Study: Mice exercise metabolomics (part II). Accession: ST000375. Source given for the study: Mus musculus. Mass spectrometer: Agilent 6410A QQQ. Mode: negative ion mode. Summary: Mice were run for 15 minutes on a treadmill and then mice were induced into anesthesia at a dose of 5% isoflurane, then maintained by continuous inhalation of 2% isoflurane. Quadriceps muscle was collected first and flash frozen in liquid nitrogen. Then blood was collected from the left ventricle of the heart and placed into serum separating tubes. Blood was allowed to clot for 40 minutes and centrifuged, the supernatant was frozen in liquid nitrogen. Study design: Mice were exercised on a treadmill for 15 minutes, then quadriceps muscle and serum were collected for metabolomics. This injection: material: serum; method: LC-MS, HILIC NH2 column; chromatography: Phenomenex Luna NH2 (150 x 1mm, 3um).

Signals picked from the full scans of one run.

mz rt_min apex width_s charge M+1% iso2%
285.107 29.83 3.0e3 22 - - -
312.911 29.85 2.7e3 125 - - -
255.236 29.93 6.4e3 52 - - -
175.050 29.95 1.8e4 8 - - -
208.941 29.95 1.1e4 8 - - -
261.064 29.95 2.5e3 8 - - -
208.938 29.98 1.3e4 88 - - -
157.126 30.01 2.9e3 26 - - -
210.936 30.06 5.6e3 97 - - -
154.950 30.11 3.8e3 34 - - -
233.928 30.13 2.3e3 64 - - -
157.127 30.38 2.8e3 16 - - -
261.060 30.38 2.6e3 45 - - -
176.049 30.51 2.8e3 50 - - -
194.909 30.58 2.8e3 42 - - -
249.040 30.65 4.4e3 91 - - -
172.962 30.68 7.1e3 16 - - -
154.950 30.68 3.6e3 48 - - -
248.979 30.73 5.9e3 8 - - -
247.045 30.80 1.0e4 188 - - -
175.050 30.85 1.8e4 10 1 14 -
247.049 30.85 8.9e3 10 - - -
249.042 30.85 4.1e3 31 - - -
261.063 30.86 2.8e3 16 - - -
232.928 30.95 1.1e4 31 - - -
261.059 30.95 3.1e3 32 - - -
248.975 31.01 6.7e3 126 - - -
176.047 31.06 2.4e3 27 - - -
172.960 31.08 6.8e3 31 - - -
194.910 31.10 2.5e3 46 - - -
210.935 31.13 5.2e3 28 - - -
249.038 31.13 4.3e3 26 - - -
175.046 31.20 1.8e4 89 - - -
210.932 31.30 5.0e3 7 1 13 -
249.037 31.30 4.0e3 7 - - -
197.810 31.31 2.3e3 26 - - -
980.017 31.38 5.5e4 43 1 23 6
955.973 31.38 4.1e4 10 1 24 36
119.035 31.38 9.8e3 5 1 7 -
966.001 31.38 5.4e3 226 1 74 18
996.012 31.38 4.9e3 42 1 24 -
258.923 31.63 3.5e3 15 - - -
232.927 31.65 1.0e4 48 - - -
210.935 31.65 5.4e3 53 - - -
288.912 31.75 3.8e3 187 - - -
157.126 31.85 3.0e3 75 - - -
258.924 32.05 3.2e3 79 - - -
255.236 32.35 6.5e3 66 - - -
288.915 32.76 3.1e3 7 - - -
285.101 32.78 2.7e3 10 - - -
176.048 32.81 2.9e3 96 - - -
157.125 32.91 3.0e3 69 - - -
312.911 33.13 2.5e3 77 1 33 -
285.105 33.41 2.4e3 9 - - -
261.059 33.61 3.5e3 187 - - -
172.962 33.64 5.4e3 10 - - -
247.043 34.08 1.2e4 156 - - -
176.047 34.13 2.5e3 62 - - -
312.912 34.33 2.6e3 13 - - -
255.237 34.76 6.3e3 15 - - -
